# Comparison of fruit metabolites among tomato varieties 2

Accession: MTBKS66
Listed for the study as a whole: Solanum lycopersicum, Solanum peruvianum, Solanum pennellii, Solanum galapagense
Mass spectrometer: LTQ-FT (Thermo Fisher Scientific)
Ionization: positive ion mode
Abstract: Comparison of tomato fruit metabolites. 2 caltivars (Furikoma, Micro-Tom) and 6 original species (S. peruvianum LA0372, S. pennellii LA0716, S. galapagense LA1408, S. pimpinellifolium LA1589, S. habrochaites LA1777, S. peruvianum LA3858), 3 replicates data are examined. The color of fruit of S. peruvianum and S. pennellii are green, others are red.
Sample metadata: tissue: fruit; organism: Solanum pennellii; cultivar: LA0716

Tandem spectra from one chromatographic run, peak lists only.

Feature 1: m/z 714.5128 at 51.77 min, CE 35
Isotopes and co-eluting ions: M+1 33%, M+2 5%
573.427 ... 100

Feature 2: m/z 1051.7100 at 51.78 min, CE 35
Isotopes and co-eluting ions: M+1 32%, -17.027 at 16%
708.325 ... 34
767.697 ... 41
934.860 ... 54
935.817 ... 59
966.648 ... 52
967.812 ... 21
979.226 ... 16
980.374 ... 64
981.422 ... 68
1023.763 ... 59
1024.735 ... 21
1031.571 ... 30
1032.809 ... 100

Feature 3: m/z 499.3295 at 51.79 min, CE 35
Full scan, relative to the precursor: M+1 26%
163.096 ... 5
165.182 ... 6
183.029 ... 5
197.123 ... 22
210.958 ... 14
219.246 ... 2
244.984 ... 2
299.112 ... 100
308.149 ... 2
308.988 ... 16
327.248 ... 4
328.310 ... 4
335.090 ... 5
336.166 ... 4
337.330 ... 6
339.263 ... 4
350.272 ... 4
355.224 ... 5
356.866 ... 3
378.436 ... 3
393.121 ... 2
397.206 ... 62
411.261 ... 76
413.288 ... 6
416.076 ... 2
433.777 ... 3
441.454 ... 3
443.743 ... 3
445.408 ... 4
448.319 ... 2
481.136 ... 18
482.212 ... 2

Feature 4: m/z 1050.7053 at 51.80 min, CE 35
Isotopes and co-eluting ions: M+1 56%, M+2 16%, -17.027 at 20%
461.377 ... 12
622.487 ... 15
682.506 ... 10
739.689 ... 10
848.577 ... 17
849.504 ... 6
876.614 ... 8
886.828 ... 4
962.799 ... 13
980.492 ... 11
1014.037 ... 69
1022.228 ... 39
1023.887 ... 100
1032.900 ... 14

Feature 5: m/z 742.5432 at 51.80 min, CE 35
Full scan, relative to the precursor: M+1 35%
601.413 ... 100

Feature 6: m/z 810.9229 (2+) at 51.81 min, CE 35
308.154 ... 4
421.377 ... 2
439.326 ... 3
456.120 ... 3
538.215 ... 3
666.020 ... 29
666.920 ... 4
671.005 ... 2
671.785 ... 3
680.019 ... 73
680.931 ... 10
690.758 ... 3
714.479 ... 3
722.565 ... 23
723.500 ... 3
728.145 ... 9
736.262 ... 100
736.979 ... 83
787.867 ... 19
788.522 ... 15
792.771 ... 6
793.429 ... 10
801.682 ... 4
994.518 ... 6
995.414 ... 2
1065.523 ... 12
1066.509 ... 7
1136.602 ... 3
1164.450 ... 32
1165.517 ... 16
1166.568 ... 5
1221.469 ... 14
1222.599 ... 8
1223.654 ... 3

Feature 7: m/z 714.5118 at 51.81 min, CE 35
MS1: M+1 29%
573.380 ... 100

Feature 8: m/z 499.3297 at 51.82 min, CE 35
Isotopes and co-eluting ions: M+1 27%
157.004 ... 5
173.053 ... 4
182.920 ... 4
189.084 ... 3
197.050 ... 42
199.005 ... 5
211.076 ... 12
238.115 ... 5
279.304 ... 4
281.000 ... 4
285.100 ... 4
291.132 ... 10
299.206 ... 91
309.157 ... 16
311.296 ... 3
314.111 ... 6
326.813 ... 11
336.791 ... 29
338.409 ... 12
339.158 ... 6
349.347 ... 4
356.339 ... 5
371.261 ... 3
379.026 ... 6
397.249 ... 60
411.269 ... 100
413.274 ... 6
414.766 ... 3
425.108 ... 7
429.252 ... 4
453.097 ... 4
461.382 ... 3
470.096 ... 7
478.302 ... 4
481.482 ... 8
485.371 ... 12

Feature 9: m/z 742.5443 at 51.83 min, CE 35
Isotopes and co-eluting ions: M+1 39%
601.415 ... 100

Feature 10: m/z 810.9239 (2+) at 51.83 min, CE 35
308.251 ... 3
421.175 ... 2
439.298 ... 3
456.283 ... 3
538.136 ... 4
665.796 ... 17
666.512 ... 9
671.091 ... 3
679.751 ... 50
680.466 ... 46
722.665 ... 22
723.515 ... 2
727.796 ... 9
728.430 ... 4
736.326 ... 100
736.955 ... 83
780.320 ... 2
787.826 ... 20
788.555 ... 16
793.338 ... 17
801.508 ... 4
994.357 ... 6
995.508 ... 3
1065.448 ... 13
1066.592 ... 5
1164.429 ... 26
1165.564 ... 16
1221.546 ... 12
1222.421 ... 6
1223.272 ... 2
1358.689 ... 2

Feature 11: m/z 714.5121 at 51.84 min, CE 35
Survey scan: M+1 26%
573.393 ... 100

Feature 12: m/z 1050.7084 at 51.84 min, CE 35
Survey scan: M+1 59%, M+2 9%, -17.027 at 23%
600.957 ... 53
624.446 ... 10
689.342 ... 38
695.389 ... 13
753.764 ... 9
766.686 ... 20
807.258 ... 66
830.968 ... 28
849.523 ... 44
856.355 ... 28
980.603 ... 100
1007.623 ... 40
1023.329 ... 66

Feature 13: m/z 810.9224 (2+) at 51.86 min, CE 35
308.231 ... 4
456.301 ... 3
538.264 ... 3
665.797 ... 12
666.422 ... 11
671.294 ... 3
679.878 ... 56
680.511 ... 39
722.567 ... 23
723.451 ... 4
727.542 ... 5
728.477 ... 3
736.323 ... 100
736.942 ... 79
787.824 ... 17
788.452 ... 18
792.787 ... 6
793.620 ... 10
801.419 ... 4
994.440 ... 7
995.433 ... 2
1037.347 ... 2
1065.419 ... 12
1066.543 ... 7
1164.468 ... 27
1165.530 ... 16
1166.526 ... 2
1221.483 ... 11
1222.566 ... 8

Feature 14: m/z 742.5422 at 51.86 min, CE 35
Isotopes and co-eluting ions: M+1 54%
601.439 ... 100

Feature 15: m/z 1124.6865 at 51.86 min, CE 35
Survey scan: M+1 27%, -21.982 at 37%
995.563 ... 7
1038.387 ... 4
1066.464 ... 100
1067.554 ... 3
1096.578 ... 3
1106.026 ... 3
1106.632 ... 21

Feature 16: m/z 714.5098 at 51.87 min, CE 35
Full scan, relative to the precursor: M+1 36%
573.384 ... 100

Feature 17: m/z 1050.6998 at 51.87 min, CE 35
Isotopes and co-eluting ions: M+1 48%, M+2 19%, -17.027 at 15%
338.756 ... 55
619.411 ... 44
771.477 ... 20
795.924 ... 16
852.835 ... 16
866.560 ... 9
924.342 ... 23
980.701 ... 100
992.246 ... 29
1022.740 ... 10
1023.594 ... 54

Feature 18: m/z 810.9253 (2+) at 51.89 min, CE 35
308.228 ... 3
439.256 ... 2
456.276 ... 3
538.399 ... 2
555.318 ... 2
665.753 ... 8
666.465 ... 9
671.452 ... 2
680.033 ... 53
680.858 ... 5
722.637 ... 14
727.558 ... 7
736.518 ... 100
737.411 ... 13
788.102 ... 20
788.940 ... 4
792.723 ... 3
793.575 ... 8
801.876 ... 3
994.440 ... 4
1065.486 ... 9
1066.528 ... 4
1164.498 ... 22
1165.548 ... 11
1166.574 ... 2
1221.495 ... 8
1222.528 ... 5

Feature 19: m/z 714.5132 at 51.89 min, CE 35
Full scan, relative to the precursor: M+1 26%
573.426 ... 100

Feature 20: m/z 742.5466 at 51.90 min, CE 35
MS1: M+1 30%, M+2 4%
601.448 ... 100

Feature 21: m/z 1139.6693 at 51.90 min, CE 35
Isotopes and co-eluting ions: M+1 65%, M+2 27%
1010.528 ... 4
1053.562 ... 2
1081.580 ... 100
1082.575 ... 4
1111.557 ... 3
1121.559 ... 38

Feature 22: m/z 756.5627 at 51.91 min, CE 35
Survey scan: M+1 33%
225.140 ... 7
287.126 ... 5
290.866 ... 10
303.132 ... 6
317.070 ... 18
335.040 ... 14
337.356 ... 26
357.831 ... 22
362.175 ... 14
369.061 ... 7
385.465 ... 12
430.689 ... 17
448.317 ... 8
458.190 ... 8
476.196 ... 15
478.367 ... 61
482.025 ... 8
494.468 ... 13
496.266 ... 47
499.552 ... 17
500.421 ... 34
507.021 ... 10
531.449 ... 14
534.939 ... 21
547.378 ... 19
574.739 ... 22
599.063 ... 18
601.659 ... 19
615.429 ... 100
624.672 ... 6
662.180 ... 15
664.671 ... 12
666.254 ... 38
682.218 ... 6
705.504 ... 14
741.621 ... 12

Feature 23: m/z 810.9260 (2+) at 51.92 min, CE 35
308.284 ... 6
421.184 ... 2
439.215 ... 3
456.244 ... 3
538.155 ... 3
626.289 ... 2
665.781 ... 12
666.431 ... 9
671.222 ... 3
680.055 ... 87
680.937 ... 6
681.997 ... 2
722.680 ... 21
727.254 ... 3
727.858 ... 6
736.395 ... 100
737.090 ... 61
764.022 ... 2
788.115 ... 25
788.994 ... 3
793.242 ... 9
794.033 ... 3
994.421 ... 7
1065.414 ... 9
1066.485 ... 6
1164.463 ... 28
1165.511 ... 16
1166.579 ... 3
1221.543 ... 10
1222.672 ... 6

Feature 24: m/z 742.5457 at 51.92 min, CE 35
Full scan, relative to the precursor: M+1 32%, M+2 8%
601.478 ... 100

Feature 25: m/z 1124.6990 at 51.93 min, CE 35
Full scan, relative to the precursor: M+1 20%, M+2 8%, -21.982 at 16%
995.560 ... 7
1038.614 ... 4
1066.524 ... 100
1067.709 ... 4
1096.623 ... 3
1106.066 ... 4
1106.674 ... 19

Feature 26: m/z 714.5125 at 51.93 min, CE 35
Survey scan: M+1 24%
573.386 ... 100

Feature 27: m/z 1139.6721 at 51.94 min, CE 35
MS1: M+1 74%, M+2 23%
1010.530 ... 4
1053.675 ... 3
1081.529 ... 100
1082.542 ... 5
1111.580 ... 2
1121.575 ... 37

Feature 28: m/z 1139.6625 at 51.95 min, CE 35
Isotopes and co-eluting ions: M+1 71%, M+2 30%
1010.656 ... 4
1053.570 ... 3
1081.510 ... 100
1082.555 ... 3
1111.597 ... 3
1121.598 ... 40

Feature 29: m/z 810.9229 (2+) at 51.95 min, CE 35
308.219 ... 3
665.793 ... 7
666.549 ... 7
680.012 ... 43
680.893 ... 5
722.578 ... 15
727.680 ... 5
736.532 ... 100
737.407 ... 10
787.804 ... 10
788.457 ... 11
793.210 ... 8
793.896 ... 3
801.811 ... 3
994.544 ... 4
995.405 ... 3
1065.419 ... 6
1066.497 ... 3
1164.580 ... 16
1165.565 ... 9
1166.477 ... 3
1221.499 ... 6
1222.616 ... 5

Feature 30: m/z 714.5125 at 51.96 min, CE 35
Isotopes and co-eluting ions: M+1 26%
573.368 ... 100

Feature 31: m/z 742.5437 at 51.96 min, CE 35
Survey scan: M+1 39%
601.394 ... 100

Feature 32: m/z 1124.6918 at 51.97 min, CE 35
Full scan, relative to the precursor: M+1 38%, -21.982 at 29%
864.689 ... 2
994.554 ... 4
995.557 ... 7
1038.563 ... 4
1065.623 ... 42
1066.636 ... 100
1067.571 ... 4
1096.653 ... 4
1105.587 ... 9
1106.587 ... 26

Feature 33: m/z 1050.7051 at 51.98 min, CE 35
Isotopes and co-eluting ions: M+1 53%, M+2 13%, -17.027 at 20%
601.859 ... 29
603.793 ... 34
652.716 ... 46
689.149 ... 44
898.432 ... 27
902.370 ... 29
933.878 ... 100
934.944 ... 13
937.665 ... 30
978.271 ... 26
980.132 ... 70
994.090 ... 9
1016.023 ... 20
1023.610 ... 14

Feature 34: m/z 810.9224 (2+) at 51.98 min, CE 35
308.228 ... 2
456.299 ... 2
665.970 ... 14
671.301 ... 3
680.065 ... 48
680.916 ... 6
722.652 ... 13
723.435 ... 2
727.534 ... 4
736.545 ... 100
737.425 ... 12
788.000 ... 18
793.112 ... 6
793.798 ... 3
994.417 ... 4
1065.447 ... 8
1066.492 ... 4
1164.479 ... 16
1165.555 ... 7
1221.515 ... 8
1222.483 ... 5

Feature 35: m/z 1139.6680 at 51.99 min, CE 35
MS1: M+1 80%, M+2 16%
1010.516 ... 5
1053.571 ... 3
1081.551 ... 100
1082.595 ... 3
1111.618 ... 3
1121.569 ... 37

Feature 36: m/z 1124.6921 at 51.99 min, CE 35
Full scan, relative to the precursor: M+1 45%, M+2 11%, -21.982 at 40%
864.568 ... 2
995.509 ... 7
1038.634 ... 4
1065.773 ... 16
1066.595 ... 100
1067.695 ... 4
1096.747 ... 4
1106.562 ... 28

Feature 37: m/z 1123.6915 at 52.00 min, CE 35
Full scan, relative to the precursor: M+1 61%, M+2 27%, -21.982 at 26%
995.553 ... 7
996.693 ... 3
1038.670 ... 2
1066.613 ... 100
1067.598 ... 42
1096.552 ... 3
1106.599 ... 21
1107.589 ... 12

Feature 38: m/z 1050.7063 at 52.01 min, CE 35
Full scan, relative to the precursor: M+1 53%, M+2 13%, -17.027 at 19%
674.334 ... 29
690.196 ... 27
725.797 ... 34
856.797 ... 56
894.517 ... 100
929.585 ... 71
992.602 ... 28
995.665 ... 25
1004.690 ... 28
1006.192 ... 29
1032.384 ... 53
1033.306 ... 35

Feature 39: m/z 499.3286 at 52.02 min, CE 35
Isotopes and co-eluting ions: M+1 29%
183.112 ... 16
197.027 ... 28
198.201 ... 2
210.855 ... 11
215.109 ... 3
243.160 ... 3
246.893 ... 2
265.199 ... 4
280.978 ... 7
286.216 ... 2
299.167 ... 100
308.962 ... 11
327.042 ... 7
337.279 ... 7
367.941 ... 5
378.839 ... 7
397.191 ... 79
411.189 ... 80
418.078 ... 8
420.204 ... 5
421.433 ... 4
439.452 ... 3
448.123 ... 5
460.824 ... 2
464.321 ... 3
471.468 ... 3
479.578 ... 3
481.303 ... 8
496.707 ... 4

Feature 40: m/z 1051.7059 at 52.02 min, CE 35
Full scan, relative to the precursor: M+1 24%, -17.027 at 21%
500.542 ... 100
597.427 ... 27
798.587 ... 75
842.564 ... 33
847.601 ... 62
848.672 ... 75
888.238 ... 60
910.712 ... 81
980.134 ... 60
980.773 ... 32
994.232 ... 29
1008.461 ... 84
1015.142 ... 51
1023.778 ... 36
1024.968 ... 35
1033.079 ... 45
